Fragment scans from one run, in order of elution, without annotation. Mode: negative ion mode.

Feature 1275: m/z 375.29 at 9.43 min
productMz <- c(281.25)
relInt <- c(10000)

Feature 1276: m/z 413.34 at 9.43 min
productMz <- c(367.33)
relInt <- c(10000)

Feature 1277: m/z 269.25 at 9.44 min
productMz <- c(251.24, 269.25)
relInt <- c(146, 10000)

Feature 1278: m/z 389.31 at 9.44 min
productMz <- c(329.28)
relInt <- c(10000)

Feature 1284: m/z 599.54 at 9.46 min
productMz <- c(126.90, 269.25, 270.25)
relInt <- c(421, 10000, 1678)

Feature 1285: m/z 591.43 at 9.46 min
productMz <- c(161.10, 193.09, 248.55, 257.21, 258.22, 333.21, 349.20, 463.26, 589.41, 591.43)
relInt <- c(536, 336, 436, 10000, 2583, 882, 336, 373, 1073, 1719)

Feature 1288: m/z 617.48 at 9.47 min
productMz <- c(363.18, 363.18, 531.38, 601.45, 602.45)
relInt <- c(6982, 6270, 9365, 10000, 3333)

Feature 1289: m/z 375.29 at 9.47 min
productMz <- c(190.12, 281.25)
relInt <- c(5444, 10000)

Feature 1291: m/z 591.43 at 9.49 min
productMz <- c(161.10, 239.20, 241.22, 243.19, 257.21, 257.24, 258.21, 333.21, 334.21, 589.42, 591.43)
relInt <- c(574, 705, 534, 483, 10000, 433, 2336, 1521, 453, 614, 2588)

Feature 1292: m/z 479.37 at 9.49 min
productMz <- c(479.35, 479.37)
relInt <- c(10000, 6167)

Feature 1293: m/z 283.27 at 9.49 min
productMz <- c(282.24, 282.25, 283.26)
relInt <- c(1801, 9399, 10000)

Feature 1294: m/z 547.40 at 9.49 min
productMz <- c(213.19, 214.19, 220.07, 227.20, 233.16, 249.15, 277.15, 333.21, 547.40, 547.43)
relInt <- c(10000, 1660, 911, 1133, 891, 749, 952, 3057, 4048, 1295)

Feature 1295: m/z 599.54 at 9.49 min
productMz <- c(126.91, 269.25, 270.25)
relInt <- c(360, 10000, 1355)

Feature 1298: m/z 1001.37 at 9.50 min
productMz <- c(126.90, 591.43, 1001.36)
relInt <- c(1537, 1024, 10000)

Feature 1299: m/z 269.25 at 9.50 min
productMz <- c(209.19, 269.25)
relInt <- c(77, 10000)

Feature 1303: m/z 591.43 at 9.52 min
productMz <- c(126.91, 144.10, 161.10, 241.22, 243.20, 255.23, 257.21, 258.22, 268.98, 333.21, 333.22, 349.21, 350.20, 350.22, 533.35, 591.43)
relInt <- c(603, 485, 786, 2333, 1403, 708, 5386, 786, 498, 498, 590, 4365, 931, 773, 1245, 10000)

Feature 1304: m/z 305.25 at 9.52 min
productMz <- c(220.09, 305.25)
relInt <- c(482, 10000)

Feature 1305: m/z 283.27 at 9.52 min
productMz <- c(282.25, 283.26)
relInt <- c(10000, 9683)

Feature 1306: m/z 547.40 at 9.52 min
productMz <- c(213.19, 214.19, 220.07, 227.20, 277.14, 319.19, 333.21, 387.28, 442.62, 446.09, 490.37, 547.41)
relInt <- c(10000, 3181, 1019, 6011, 2786, 873, 1768, 1039, 1206, 1185, 790, 7173)

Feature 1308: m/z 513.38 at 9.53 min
productMz <- c(126.90, 139.11, 183.10, 201.11, 255.23, 257.14, 258.14, 270.25, 275.15, 513.38)
relInt <- c(928, 882, 5776, 4084, 10000, 2947, 952, 882, 3015, 1252)

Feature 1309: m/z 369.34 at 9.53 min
productMz <- c(369.34)
relInt <- c(10000)

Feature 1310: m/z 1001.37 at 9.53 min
productMz <- c(126.91, 592.43, 1001.37, 1001.42)
relInt <- c(2666, 1240, 10000, 1240)

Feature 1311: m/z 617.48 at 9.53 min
productMz <- c(363.19, 365.18, 365.19, 531.38, 532.37, 601.45, 602.45, 617.49)
relInt <- c(10000, 3303, 1901, 4524, 2172, 7964, 2942, 2489)

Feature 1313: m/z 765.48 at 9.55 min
productMz <- c(765.41, 765.48)
relInt <- c(74, 10000)

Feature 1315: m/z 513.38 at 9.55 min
productMz <- c(139.11, 183.10, 201.11, 202.12, 255.23, 256.24, 257.14, 275.15, 276.15)
relInt <- c(4397, 6885, 6265, 1517, 10000, 2257, 2490, 4863, 1478)

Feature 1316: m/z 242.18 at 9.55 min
productMz <- c(224.16, 225.15, 242.18)
relInt <- c(2712, 10000, 6987)

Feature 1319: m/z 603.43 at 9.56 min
productMz <- c(126.90, 253.22, 331.18, 349.21, 603.43)
relInt <- c(4434, 4358, 1058, 4307, 10000)

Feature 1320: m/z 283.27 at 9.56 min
productMz <- c(221.07, 283.25, 283.26)
relInt <- c(1367, 2932, 10000)

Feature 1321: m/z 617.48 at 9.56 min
productMz <- c(329.29, 363.15, 363.19, 364.19, 531.38, 532.37, 601.45, 602.45, 603.45, 617.48)
relInt <- c(2117, 2063, 10000, 4075, 6772, 2698, 8042, 4075, 2698, 3228)

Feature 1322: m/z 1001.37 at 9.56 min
productMz <- c(126.90, 1001.36)
relInt <- c(4607, 10000)

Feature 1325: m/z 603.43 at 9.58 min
productMz <- c(126.90, 253.22, 349.20, 350.21, 603.43)
relInt <- c(2500, 3772, 2006, 704, 10000)

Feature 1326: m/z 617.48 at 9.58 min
productMz <- c(253.09, 255.23, 363.19, 364.19, 531.37, 532.37, 601.45, 602.45, 603.45, 615.45, 617.48)
relInt <- c(2108, 1912, 7061, 3381, 8237, 3381, 10000, 6567, 3235, 1863, 4019)

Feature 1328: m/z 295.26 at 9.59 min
productMz <- c(295.26)
relInt <- c(10000)

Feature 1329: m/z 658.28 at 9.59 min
productMz <- c(284.26)
relInt <- c(10000)

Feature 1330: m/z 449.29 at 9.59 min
productMz <- c(126.91, 210.97, 363.19, 364.19, 433.26, 435.26)
relInt <- c(1500, 1786, 10000, 4536, 7002, 2250)

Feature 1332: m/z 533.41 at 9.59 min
productMz <- c(126.91, 219.09, 473.39, 474.39, 475.39, 533.36)
relInt <- c(360, 369, 10000, 4026, 803, 360)

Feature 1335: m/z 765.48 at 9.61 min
productMz <- c(765.36, 765.48)
relInt <- c(53, 10000)

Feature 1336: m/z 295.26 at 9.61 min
productMz <- c(295.26)
relInt <- c(10000)

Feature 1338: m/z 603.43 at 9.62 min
productMz <- c(126.90, 239.20, 253.22, 269.25, 349.21, 603.43)
relInt <- c(2959, 720, 4111, 784, 2993, 10000)

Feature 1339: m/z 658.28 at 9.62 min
productMz <- c(255.23)
relInt <- c(10000)

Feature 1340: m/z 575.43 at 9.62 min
productMz <- c(126.91, 227.20, 239.20, 241.22, 249.15, 269.25, 319.19, 333.21, 369.30, 575.44)
relInt <- c(1621, 2081, 1757, 3242, 2028, 1027, 1108, 9839, 1054, 10000)

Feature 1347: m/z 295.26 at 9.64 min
productMz <- c(237.11, 295.26)
relInt <- c(342, 10000)

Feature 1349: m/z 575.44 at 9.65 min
productMz <- c(227.20, 239.20, 240.21, 241.22, 249.15, 333.21, 334.21, 573.41, 573.43, 575.40, 575.43)
relInt <- c(3628, 7256, 1074, 3342, 1122, 8423, 1504, 1074, 2244, 1504, 10000)

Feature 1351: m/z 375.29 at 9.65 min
productMz <- c(281.25)
relInt <- c(10000)

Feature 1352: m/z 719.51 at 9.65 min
productMz <- c(312.29, 719.51)
relInt <- c(9224, 10000)

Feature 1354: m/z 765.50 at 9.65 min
productMz <- c(225.01, 300.21, 765.37, 765.39, 765.48, 765.78)
relInt <- c(86, 82, 93, 115, 10000, 106)

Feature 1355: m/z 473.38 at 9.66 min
productMz <- c(473.38)
relInt <- c(10000)

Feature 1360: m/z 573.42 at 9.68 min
productMz <- c(239.20, 240.21, 241.21, 333.21, 573.42)
relInt <- c(10000, 2537, 1420, 3564, 8037)

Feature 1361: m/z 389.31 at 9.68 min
productMz <- c(329.29)
relInt <- c(10000)

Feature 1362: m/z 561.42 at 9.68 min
productMz <- c(227.20, 228.20, 241.22, 319.19, 333.21, 561.42)
relInt <- c(10000, 1876, 7451, 1099, 3645, 8364)

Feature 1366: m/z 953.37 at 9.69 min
productMz <- c(126.91, 889.41, 953.37)
relInt <- c(4297, 1758, 10000)

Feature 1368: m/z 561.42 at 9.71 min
productMz <- c(227.20, 241.22, 242.22, 255.23, 293.14, 319.19, 320.20, 333.21, 561.42)
relInt <- c(9014, 6104, 759, 1199, 670, 1111, 759, 2910, 10000)

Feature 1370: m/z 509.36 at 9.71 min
productMz <- c(165.09, 363.19, 509.26)
relInt <- c(8086, 9150, 10000)

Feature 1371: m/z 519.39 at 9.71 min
productMz <- c(223.13, 457.36, 459.33, 472.91, 473.39, 474.39, 475.38)
relInt <- c(812, 833, 5962, 1175, 10000, 2629, 1196)

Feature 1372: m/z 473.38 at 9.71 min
productMz <- c(473.38)
relInt <- c(10000)

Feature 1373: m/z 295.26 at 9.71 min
productMz <- c(107.55, 295.26, 295.29)
relInt <- c(222, 10000, 199)

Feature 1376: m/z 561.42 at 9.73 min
productMz <- c(139.08, 213.19, 227.20, 228.21, 241.22, 242.22, 255.24, 281.25, 319.20, 333.21, 561.42)
relInt <- c(677, 916, 10000, 1007, 4670, 677, 1208, 1007, 1318, 2839, 8389)

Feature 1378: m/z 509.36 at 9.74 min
productMz <- c(126.90, 311.30, 449.29, 463.38, 507.38, 509.37)
relInt <- c(6816, 6362, 7119, 10000, 6362, 7422)

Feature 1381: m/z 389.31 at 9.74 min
productMz <- c(329.28)
relInt <- c(10000)

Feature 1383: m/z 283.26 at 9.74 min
productMz <- c(221.07, 283.26)
relInt <- c(754, 10000)

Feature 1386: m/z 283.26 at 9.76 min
productMz <- c(282.25, 283.26)
relInt <- c(2754, 10000)

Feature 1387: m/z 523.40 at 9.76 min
productMz <- c(126.91, 385.31, 463.38, 464.38)
relInt <- c(2189, 3979, 10000, 2388)

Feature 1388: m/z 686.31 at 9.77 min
productMz <- c(126.91, 255.23, 312.29, 641.57)
relInt <- c(2421, 1918, 8354, 10000)

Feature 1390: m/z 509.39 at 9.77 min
productMz <- c(449.36)
relInt <- c(10000)

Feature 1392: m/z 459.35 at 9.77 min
productMz <- c(385.31, 459.33)
relInt <- c(10000, 6611)

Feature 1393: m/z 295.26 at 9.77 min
productMz <- c(295.26)
relInt <- c(10000)

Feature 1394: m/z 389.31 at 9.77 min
productMz <- c(329.29)
relInt <- c(10000)

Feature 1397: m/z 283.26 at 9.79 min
productMz <- c(177.78, 283.26)
relInt <- c(540, 10000)

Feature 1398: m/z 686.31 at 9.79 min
productMz <- c(312.29, 313.29, 516.28, 641.57, 642.57)
relInt <- c(8726, 6860, 3921, 10000, 8433)

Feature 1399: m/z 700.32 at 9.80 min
productMz <- c(312.29, 369.30, 370.31, 371.31, 641.57, 642.58)
relInt <- c(1373, 10000, 2957, 496, 712, 356)

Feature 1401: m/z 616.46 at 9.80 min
productMz <- c(283.26, 284.27, 363.19, 364.19, 531.38, 532.37, 601.45, 602.46, 616.46)
relInt <- c(2128, 2795, 6079, 1185, 6719, 4011, 3191, 1642, 10000)

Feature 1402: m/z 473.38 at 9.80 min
productMz <- c(125.10, 473.31, 473.38)
relInt <- c(1098, 1187, 10000)

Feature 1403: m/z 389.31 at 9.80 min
productMz <- c(329.29)
relInt <- c(10000)

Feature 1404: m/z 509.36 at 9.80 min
productMz <- c(126.91, 363.19)
relInt <- c(10000, 8887)

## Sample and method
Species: Asparagopsis taxiformis
Mass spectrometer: Bruker timsTOF
Preparation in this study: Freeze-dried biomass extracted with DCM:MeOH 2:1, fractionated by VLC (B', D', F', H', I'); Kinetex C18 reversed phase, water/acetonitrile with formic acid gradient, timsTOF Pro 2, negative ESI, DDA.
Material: gametophyte thalli
Time: Winter
Sampling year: 2021
Sample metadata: chromatography: Reversed phase; Phenomenex Kinetex C18 (50 x 2.1mm,1.7um); temp: 20
Dataset: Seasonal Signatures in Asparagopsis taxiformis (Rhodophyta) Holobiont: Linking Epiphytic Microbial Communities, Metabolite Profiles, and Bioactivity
